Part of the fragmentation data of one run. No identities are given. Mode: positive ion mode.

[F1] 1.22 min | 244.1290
msms = {86.097: 24, 104.053: 27, 116.062: 17, 121.086: 24, 129.100: 13, 147.114: 22, 217.134: 19, 226.159: 15, 240.130: 13, 244.131: 100}

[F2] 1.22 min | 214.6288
msms = {84.047: 26, 101.069: 26, 115.087: 39, 130.051: 100, 144.102: 21, 157.131: 28, 168.110: 18, 185.131: 30, 198.135: 21, 213.123: 25}

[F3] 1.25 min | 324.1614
msms = {112.090: 12, 147.115: 13, 173.132: 16, 183.148: 21, 184.148: 15, 210.090: 14, 229.155: 50, 272.135: 100, 273.126: 11, 301.158: 33}

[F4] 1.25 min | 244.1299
msms = {84.078: 16, 98.059: 10, 129.102: 10, 147.080: 19, 147.114: 14, 154.083: 10, 166.076: 13, 170.132: 10, 217.135: 10, 244.128: 100}

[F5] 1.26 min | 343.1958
msms = {86.096: 16, 155.078: 15, 184.112: 18, 197.093: 20, 227.103: 14, 229.119: 14, 239.138: 22, 244.129: 17, 341.203: 20, 343.191: 100}

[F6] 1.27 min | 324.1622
msms = {183.149: 14, 210.088: 14, 213.085: 30, 229.153: 81, 230.157: 15, 235.110: 15, 247.146: 14, 271.150: 23, 272.135: 100, 301.154: 53}

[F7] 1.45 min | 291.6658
msms = {129.097: 42, 132.064: 55, 188.069: 38, 215.141: 100, 219.154: 35, 240.093: 37, 240.132: 57, 247.109: 51, 247.154: 35, 283.148: 50}

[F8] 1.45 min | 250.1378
msms = {110.075: 11, 120.080: 100, 121.084: 20, 129.104: 12, 156.077: 64, 219.150: 31, 220.152: 12, 235.113: 20, 236.111: 11, 247.145: 15}

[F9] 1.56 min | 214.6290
msms = {84.046: 17, 102.058: 26, 115.088: 41, 116.073: 16, 130.029: 19, 130.050: 100, 157.135: 36, 185.128: 56, 185.167: 15, 199.113: 28}

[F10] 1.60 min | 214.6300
msms = {84.046: 21, 115.086: 20, 116.073: 6, 130.049: 100, 147.075: 7, 157.137: 16, 169.128: 6, 183.112: 5, 185.130: 33, 199.107: 8}

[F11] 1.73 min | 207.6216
msms = {84.044: 24, 101.066: 9, 102.049: 10, 115.087: 26, 129.095: 9, 130.050: 100, 131.052: 31, 143.118: 26, 166.122: 27, 187.078: 10}

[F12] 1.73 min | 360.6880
msms = {110.072: 37, 116.071: 97, 129.102: 31, 133.061: 17, 198.131: 14, 199.183: 29, 227.175: 33, 251.149: 15, 359.183: 20, 360.686: 100}

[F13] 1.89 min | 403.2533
msms = {157.133: 23, 171.115: 22, 185.129: 83, 187.108: 40, 217.122: 24, 219.134: 84, 229.156: 27, 284.198: 100, 401.245: 20, 401.288: 23}

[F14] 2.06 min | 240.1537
msms = {86.100: 50, 110.070: 57, 116.070: 46, 156.081: 50, 166.061: 33, 199.183: 47, 229.157: 40, 234.123: 60, 235.121: 100, 240.152: 23}

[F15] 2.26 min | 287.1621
msms = {112.088: 4, 116.071: 100, 117.073: 4, 120.081: 8, 157.110: 4, 169.108: 8, 171.112: 5, 186.137: 7, 214.130: 40}

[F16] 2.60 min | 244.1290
msms = {84.080: 12, 86.095: 15, 120.079: 12, 147.066: 9, 183.083: 7, 199.106: 12, 215.142: 9, 227.104: 5, 244.130: 100}

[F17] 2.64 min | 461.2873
msms = {110.070: 24, 197.125: 10, 223.156: 37, 229.154: 100, 230.158: 16, 251.150: 62, 258.128: 11, 263.140: 26, 459.265: 20, 461.287: 84}

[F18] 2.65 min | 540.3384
msms = {155.080: 5, 183.149: 21, 211.143: 21, 215.133: 4, 244.131: 6, 308.194: 6, 330.204: 9, 427.255: 37, 428.263: 6, 540.338: 100}

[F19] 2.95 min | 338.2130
msms = {116.071: 100, 117.076: 6, 164.124: 6, 166.059: 8, 215.136: 15, 220.107: 6, 223.151: 6, 237.135: 36, 251.148: 9, 279.147: 8}

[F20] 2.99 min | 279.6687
msms = {120.082: 100, 121.084: 11, 166.087: 45, 167.116: 10, 169.135: 9, 171.151: 41, 172.149: 12, 197.129: 14, 199.146: 48, 263.137: 15}

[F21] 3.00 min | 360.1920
msms = {98.060: 14, 116.071: 18, 192.146: 11, 198.121: 14, 213.140: 14, 263.114: 11, 263.140: 57, 264.141: 19, 341.187: 14, 360.192: 100}

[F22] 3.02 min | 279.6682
msms = {120.082: 100, 121.085: 18, 132.103: 24, 166.088: 85, 171.152: 61, 182.109: 13, 197.130: 20, 199.147: 80, 263.135: 30, 264.137: 19}

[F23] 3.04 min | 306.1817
msms = {84.074: 23, 120.057: 23, 149.064: 25, 166.086: 100, 175.059: 32, 198.159: 32, 223.104: 23, 231.144: 51, 242.184: 47, 266.132: 24}

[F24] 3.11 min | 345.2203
msms = {110.072: 19, 116.070: 17, 178.132: 14, 223.156: 41, 224.157: 5, 229.155: 100, 230.157: 8, 251.150: 55, 252.150: 9}

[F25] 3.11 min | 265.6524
msms = {86.095: 24, 87.103: 21, 115.077: 18, 116.066: 26, 120.081: 48, 127.086: 59, 155.082: 100, 217.131: 37, 229.160: 46, 256.144: 46}

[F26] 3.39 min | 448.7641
msms = {116.071: 100, 117.073: 15, 171.148: 42, 199.146: 48, 227.104: 31, 229.157: 22, 230.114: 13, 244.129: 13, 245.127: 19, 342.184: 25}

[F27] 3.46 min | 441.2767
msms = {86.095: 32, 116.073: 61, 120.081: 47, 129.104: 34, 229.152: 26, 233.165: 100, 242.184: 43, 244.131: 27, 261.162: 62, 439.293: 25}

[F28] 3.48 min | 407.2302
msms = {120.082: 10, 165.096: 6, 193.099: 30, 194.097: 7, 215.139: 100, 216.142: 7, 229.154: 6, 258.108: 6, 289.092: 6, 407.234: 13}

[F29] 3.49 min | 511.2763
msms = {116.071: 53, 171.153: 23, 199.142: 35, 229.155: 38, 230.112: 25, 245.111: 100, 246.114: 19, 263.139: 17, 283.128: 34, 396.216: 41}

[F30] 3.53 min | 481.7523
msms = {120.081: 100, 121.085: 13, 171.112: 20, 199.104: 13, 217.133: 23, 223.108: 99, 227.102: 33, 245.129: 20, 326.172: 16, 471.225: 11}

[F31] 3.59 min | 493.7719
msms = {116.071: 100, 199.144: 14, 217.135: 15, 229.154: 49, 230.158: 11, 235.142: 24, 245.123: 13, 252.137: 14, 263.141: 35, 399.209: 12}

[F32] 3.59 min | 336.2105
msms = {120.079: 57, 132.102: 100, 133.110: 23, 167.073: 20, 171.129: 19, 171.150: 41, 174.070: 21, 192.105: 19, 199.144: 49, 217.138: 45}

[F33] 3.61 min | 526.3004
msms = {171.092: 13, 181.098: 9, 215.141: 42, 227.155: 20, 228.161: 11, 229.153: 38, 312.173: 25, 313.177: 13, 395.229: 24, 526.303: 100}

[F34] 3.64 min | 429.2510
msms = {116.074: 30, 213.063: 21, 215.137: 51, 216.157: 22, 217.141: 24, 229.159: 69, 296.104: 44, 298.176: 76, 324.091: 28, 429.250: 100}

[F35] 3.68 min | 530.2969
msms = {155.079: 14, 183.149: 14, 215.141: 32, 223.111: 8, 229.153: 100, 244.129: 11, 245.117: 14, 255.108: 8, 263.138: 8, 530.298: 44}

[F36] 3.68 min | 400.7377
msms = {110.071: 19, 116.071: 100, 175.110: 24, 227.107: 10, 229.154: 11, 263.143: 12, 268.107: 9, 281.157: 9, 356.164: 10, 362.188: 24}

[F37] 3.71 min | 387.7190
msms = {116.074: 17, 183.085: 8, 203.120: 8, 203.152: 9, 229.156: 100, 230.157: 18, 245.136: 10, 274.166: 9, 302.162: 9, 303.154: 10}

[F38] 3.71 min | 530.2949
msms = {116.070: 16, 159.093: 10, 215.137: 17, 217.133: 15, 219.127: 10, 229.156: 100, 230.162: 29, 244.128: 14, 245.122: 25, 530.297: 82}

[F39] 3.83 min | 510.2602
msms = {116.071: 69, 171.157: 62, 215.142: 58, 229.155: 97, 230.122: 53, 231.082: 59, 244.132: 65, 245.116: 94, 302.118: 100, 377.214: 50}

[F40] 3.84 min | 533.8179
msms = {116.071: 27, 186.124: 63, 187.110: 59, 223.109: 27, 229.155: 62, 244.132: 50, 245.116: 98, 268.166: 100, 286.175: 31, 412.290: 25}

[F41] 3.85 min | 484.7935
msms = {120.082: 26, 132.104: 100, 215.139: 25, 229.143: 29, 279.167: 25, 298.168: 55, 376.222: 24, 395.265: 31, 398.245: 24, 474.295: 29}

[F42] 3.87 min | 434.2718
msms = {87.099: 27, 132.081: 31, 132.098: 65, 169.132: 35, 171.145: 24, 197.129: 100, 244.126: 32, 296.199: 31, 342.181: 37, 395.257: 42}

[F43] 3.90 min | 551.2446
msms = {116.073: 47, 183.149: 27, 215.139: 35, 229.146: 100, 230.110: 86, 235.141: 30, 245.112: 54, 326.206: 23, 337.226: 27, 551.245: 41}

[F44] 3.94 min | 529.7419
msms = {116.075: 12, 148.062: 10, 215.121: 14, 227.115: 21, 229.155: 100, 230.161: 20, 245.138: 16, 284.139: 13, 442.214: 12, 467.158: 15}

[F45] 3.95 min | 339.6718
msms = {116.072: 100, 166.125: 10, 183.127: 12, 212.115: 16, 231.122: 16, 258.064: 44, 283.097: 11, 292.132: 10, 295.189: 10, 325.143: 75}

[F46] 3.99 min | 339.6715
msms = {116.071: 100, 117.077: 14, 183.136: 14, 240.049: 21, 245.129: 17, 314.040: 14, 324.974: 13, 325.102: 16, 325.137: 51, 326.145: 14}

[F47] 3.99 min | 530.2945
msms = {116.071: 50, 155.083: 23, 183.148: 24, 215.137: 23, 229.154: 100, 230.158: 24, 255.114: 30, 283.104: 40, 380.155: 26, 530.290: 61}

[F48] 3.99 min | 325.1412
msms = {178.090: 100, 185.166: 8, 197.136: 16, 200.139: 8, 223.053: 7, 227.099: 9, 244.122: 10, 245.142: 8, 249.130: 9, 325.142: 29}

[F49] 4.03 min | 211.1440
msms = {165.083: 11, 167.063: 12, 182.114: 20, 183.107: 9, 183.128: 9, 183.154: 10, 192.094: 3, 211.148: 100}

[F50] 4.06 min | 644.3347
msms = {116.072: 20, 201.104: 19, 229.156: 100, 230.110: 32, 244.125: 29, 257.163: 21, 326.211: 17, 340.189: 32, 361.200: 17, 644.335: 22}

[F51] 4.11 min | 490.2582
msms = {104.051: 7, 132.102: 8, 185.166: 6, 229.112: 11, 229.156: 100, 230.156: 13, 235.147: 7, 359.160: 13, 488.222: 7, 490.261: 15}

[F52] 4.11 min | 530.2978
msms = {116.068: 12, 120.083: 15, 129.106: 12, 157.138: 12, 215.132: 12, 229.155: 100, 230.157: 12, 273.121: 12, 283.107: 11, 530.294: 41}

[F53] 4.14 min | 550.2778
msms = {116.073: 40, 213.084: 19, 229.154: 38, 230.118: 100, 231.114: 17, 235.120: 20, 250.138: 17, 326.211: 21, 337.231: 24, 365.221: 65}

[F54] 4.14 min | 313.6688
msms = {116.070: 58, 178.060: 16, 183.153: 8, 188.045: 15, 200.165: 18, 206.055: 30, 273.133: 100, 274.140: 19, 301.131: 52, 302.132: 15}

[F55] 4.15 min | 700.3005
msms = {120.081: 13, 279.111: 10, 281.111: 19, 307.111: 27, 392.201: 17, 420.195: 100, 421.197: 17, 567.266: 35, 568.267: 12, 700.298: 10}

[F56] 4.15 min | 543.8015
msms = {116.073: 100, 197.129: 20, 205.102: 22, 207.109: 40, 211.146: 17, 229.160: 53, 233.131: 22, 237.131: 20, 244.130: 22, 263.134: 20}

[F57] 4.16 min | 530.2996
msms = {116.071: 20, 197.133: 17, 215.138: 15, 227.118: 18, 229.157: 100, 230.147: 16, 256.119: 18, 284.161: 15, 528.329: 14, 530.302: 66}

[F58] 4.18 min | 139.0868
msms = {109.076: 20, 121.082: 26, 139.089: 100}

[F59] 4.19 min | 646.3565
msms = {160.110: 10, 229.156: 22, 230.116: 8, 245.104: 7, 259.183: 21, 263.139: 22, 326.208: 10, 360.195: 100, 361.198: 17, 646.361: 57}

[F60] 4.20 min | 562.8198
msms = {106.054: 18, 116.070: 31, 199.104: 25, 199.142: 38, 217.133: 26, 227.099: 23, 229.159: 52, 245.121: 38, 342.193: 23, 344.178: 100}

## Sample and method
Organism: Staphylococcus epidermidis
Acquired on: maXis
Extract: methanol
Material: bacterial culture supernatant extract
Setting: healthy human skin isolate
Medium: Tryptic Soy Broth
Project: Staphylococcus healthy skin isolates
